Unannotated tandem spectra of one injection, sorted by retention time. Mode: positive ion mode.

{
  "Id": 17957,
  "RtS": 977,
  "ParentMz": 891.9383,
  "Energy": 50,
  "masses": [832.1724, 654.3547, 419.8277],
  "heights": [710, 999, 613]
}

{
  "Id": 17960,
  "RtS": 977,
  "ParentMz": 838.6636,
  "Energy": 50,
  "masses": [129.1021, 120.0807, 110.0712, 107.6521, 99.7671, 91.5541],
  "heights": [427, 555, 999, 197, 234, 185]
}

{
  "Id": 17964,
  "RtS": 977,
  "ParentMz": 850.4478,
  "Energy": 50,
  "masses": [767.4398, 660.7992, 573.3404],
  "heights": [999, 774, 814]
}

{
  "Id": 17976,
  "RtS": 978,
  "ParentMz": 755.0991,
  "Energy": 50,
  "masses": [228.4373, 110.0708],
  "heights": [999, 994]
}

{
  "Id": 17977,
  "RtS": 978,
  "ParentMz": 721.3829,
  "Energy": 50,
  "masses": [654.3658, 593.3348, 436.9210],
  "heights": [999, 809, 839]
}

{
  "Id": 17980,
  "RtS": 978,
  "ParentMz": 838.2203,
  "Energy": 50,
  "masses": [742.8371, 495.7159, 305.3560, 110.0716],
  "heights": [338, 380, 327, 999]
}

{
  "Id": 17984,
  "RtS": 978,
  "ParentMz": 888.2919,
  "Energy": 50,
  "masses": [209.7358, 166.4993, 129.1029, 120.0807, 110.0711],
  "heights": [225, 204, 365, 536, 999]
}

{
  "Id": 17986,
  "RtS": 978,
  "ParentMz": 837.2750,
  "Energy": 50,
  "masses": [460.8877, 129.1026, 110.0714, 93.0447],
  "heights": [214, 232, 999, 303]
}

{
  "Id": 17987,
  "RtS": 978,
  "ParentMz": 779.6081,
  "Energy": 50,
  "masses": [714.4280, 691.7125, 654.5989, 616.3937, 610.5070, 594.3620, 550.0237, 525.2706, 483.7328, 472.3345, 407.7667],
  "heights": [971, 992, 999, 949, 822, 838, 748, 814, 912, 986, 783]
}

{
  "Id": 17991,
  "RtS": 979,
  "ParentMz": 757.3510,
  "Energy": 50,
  "masses": [727.3881, 726.3794, 686.3882, 656.3696, 655.3620, 654.3606, 637.3388, 553.3083, 484.2862, 467.1893, 417.2167],
  "heights": [300, 246, 291, 384, 320, 999, 258, 547, 255, 338, 218]
}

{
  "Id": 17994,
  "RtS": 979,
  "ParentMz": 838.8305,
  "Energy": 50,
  "masses": [781.1904, 411.3673, 275.1967, 120.0811, 110.0716],
  "heights": [438, 368, 319, 871, 999]
}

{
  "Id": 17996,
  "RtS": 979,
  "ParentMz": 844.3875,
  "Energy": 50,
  "masses": [767.4445, 654.3644],
  "heights": [999, 840]
}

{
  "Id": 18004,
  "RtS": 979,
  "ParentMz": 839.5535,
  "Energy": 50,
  "masses": [248.0258, 129.1029, 120.0809, 110.0713],
  "heights": [146, 358, 459, 999]
}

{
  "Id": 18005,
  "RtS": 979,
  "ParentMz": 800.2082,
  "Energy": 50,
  "masses": [515.9918],
  "heights": [999]
}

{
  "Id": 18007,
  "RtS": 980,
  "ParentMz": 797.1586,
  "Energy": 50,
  "masses": [795.4062, 791.4062, 772.9263, 768.4450, 767.4377, 749.4419, 693.3771, 667.3547, 655.3627, 654.3583, 637.3267, 607.3579, 553.3102, 546.2603, 538.2252, 524.2495, 467.1892, 412.2235, 400.1620],
  "heights": [218, 265, 216, 435, 999, 272, 276, 198, 443, 901, 512, 295, 512, 231, 321, 287, 425, 214, 283]
}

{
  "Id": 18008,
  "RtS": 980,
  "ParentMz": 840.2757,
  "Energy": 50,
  "masses": [835.4219, 767.4376, 654.3569, 470.4751, 453.4289],
  "heights": [749, 999, 970, 623, 685]
}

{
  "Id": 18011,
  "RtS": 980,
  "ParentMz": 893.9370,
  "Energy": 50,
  "masses": [772.9279, 752.4340, 737.3964, 671.2974, 654.3558, 466.2769],
  "heights": [658, 696, 591, 624, 999, 667]
}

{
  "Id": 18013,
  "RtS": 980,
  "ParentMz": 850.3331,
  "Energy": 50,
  "masses": [767.4426, 654.3664, 599.8204],
  "heights": [999, 971, 562]
}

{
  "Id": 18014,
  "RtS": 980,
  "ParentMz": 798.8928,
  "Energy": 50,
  "masses": [761.0747, 655.9337, 654.3649],
  "heights": [754, 640, 999]
}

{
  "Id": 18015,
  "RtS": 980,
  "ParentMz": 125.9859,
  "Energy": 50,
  "masses": [108.0444, 79.9112, 61.8951],
  "heights": [999, 410, 499]
}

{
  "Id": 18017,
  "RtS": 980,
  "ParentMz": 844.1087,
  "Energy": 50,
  "masses": [773.6813, 767.4425, 553.3101, 400.1618],
  "heights": [620, 999, 557, 476]
}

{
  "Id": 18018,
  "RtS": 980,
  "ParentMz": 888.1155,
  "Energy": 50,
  "masses": [785.4426, 129.1023, 120.0808, 110.0710],
  "heights": [235, 402, 273, 999]
}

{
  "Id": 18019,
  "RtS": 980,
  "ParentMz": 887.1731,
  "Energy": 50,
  "masses": [866.1527, 129.1022, 120.0812, 110.0711],
  "heights": [162, 268, 391, 999]
}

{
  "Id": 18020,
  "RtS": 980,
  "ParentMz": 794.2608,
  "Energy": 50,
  "masses": [789.7620, 490.4851, 295.9271, 243.7252, 170.1933],
  "heights": [970, 880, 999, 929, 942]
}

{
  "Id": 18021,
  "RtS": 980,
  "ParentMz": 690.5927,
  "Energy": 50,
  "masses": [593.5574, 345.8357, 217.0749, 120.0811, 110.0714, 86.0962, 84.0808, 73.0274],
  "heights": [425, 348, 351, 706, 928, 583, 999, 369]
}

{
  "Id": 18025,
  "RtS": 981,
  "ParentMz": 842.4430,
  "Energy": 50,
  "masses": [768.4498, 767.4435, 654.3666, 629.3431, 514.2859, 513.2441, 467.1868],
  "heights": [568, 999, 759, 316, 372, 301, 299]
}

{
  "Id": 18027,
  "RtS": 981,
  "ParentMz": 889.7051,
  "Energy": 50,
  "masses": [732.4441, 714.3781, 654.3605],
  "heights": [999, 663, 878]
}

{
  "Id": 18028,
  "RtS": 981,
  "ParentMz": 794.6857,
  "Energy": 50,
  "masses": [656.0519, 549.8983, 417.0536, 330.1465, 145.8714, 110.0717, 84.0805],
  "heights": [614, 672, 683, 640, 570, 999, 937]
}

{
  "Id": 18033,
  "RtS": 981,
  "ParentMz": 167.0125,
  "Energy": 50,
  "masses": [125.9862, 84.9596, 74.6390, 65.8050],
  "heights": [104, 999, 95, 83]
}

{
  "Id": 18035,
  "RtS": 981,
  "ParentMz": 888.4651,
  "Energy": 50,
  "masses": [193.8999, 129.1024, 120.0811, 110.0711],
  "heights": [146, 457, 387, 999]
}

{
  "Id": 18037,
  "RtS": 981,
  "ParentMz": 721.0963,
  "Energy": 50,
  "masses": [654.3561],
  "heights": [999]
}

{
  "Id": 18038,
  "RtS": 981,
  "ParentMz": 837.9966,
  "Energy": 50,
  "masses": [511.5015, 451.6591, 290.3598, 281.7928, 110.0715],
  "heights": [389, 405, 475, 461, 999]
}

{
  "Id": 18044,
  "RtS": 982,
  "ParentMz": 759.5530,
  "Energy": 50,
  "masses": [654.3580],
  "heights": [999]
}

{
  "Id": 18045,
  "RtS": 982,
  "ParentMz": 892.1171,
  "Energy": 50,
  "masses": [866.5036, 850.4570, 767.4380, 654.3629, 553.3126],
  "heights": [433, 438, 421, 999, 390]
}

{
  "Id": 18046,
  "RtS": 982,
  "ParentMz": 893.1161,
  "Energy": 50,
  "masses": [850.4703, 768.4442, 767.4435, 654.3635, 637.3370, 609.3295, 553.3040, 540.3255, 429.2407],
  "heights": [576, 539, 844, 999, 495, 406, 458, 412, 504]
}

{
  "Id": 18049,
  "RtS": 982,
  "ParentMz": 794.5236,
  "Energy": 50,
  "masses": [723.8932, 428.3700, 355.1729, 355.1205, 125.8485, 110.0709, 85.9949, 84.0808],
  "heights": [584, 508, 566, 524, 472, 923, 588, 999]
}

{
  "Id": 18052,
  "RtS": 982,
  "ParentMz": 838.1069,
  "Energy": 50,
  "masses": [292.7098, 255.3018, 120.0812, 110.0714],
  "heights": [291, 341, 575, 999]
}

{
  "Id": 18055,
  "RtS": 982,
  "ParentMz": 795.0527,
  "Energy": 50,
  "masses": [718.7301, 703.2559, 449.5249, 329.0073, 110.0722, 84.0808],
  "heights": [516, 570, 763, 697, 999, 895]
}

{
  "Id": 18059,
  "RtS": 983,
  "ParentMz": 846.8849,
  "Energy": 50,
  "masses": [767.4489, 469.0363, 424.8357],
  "heights": [999, 605, 645]
}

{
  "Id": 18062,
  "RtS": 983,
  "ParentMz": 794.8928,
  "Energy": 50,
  "masses": [743.4470, 718.5225, 599.8207, 555.4477, 550.4341, 546.6366, 498.6007, 497.0950, 475.4631, 451.5979, 417.8994],
  "heights": [731, 723, 727, 999, 747, 736, 691, 734, 596, 704, 833]
}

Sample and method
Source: Homo sapiens (uninfected)
Acquired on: Thermo Orbitrap Exploris 240
Run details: material: red blood cells; dose: 41 µM; time: 8 h; health: uninfected; chromatography: HILIC; Atlantis Premier BEH Z-HILIC (100 x 2.1mm, 1.7um)
Dataset: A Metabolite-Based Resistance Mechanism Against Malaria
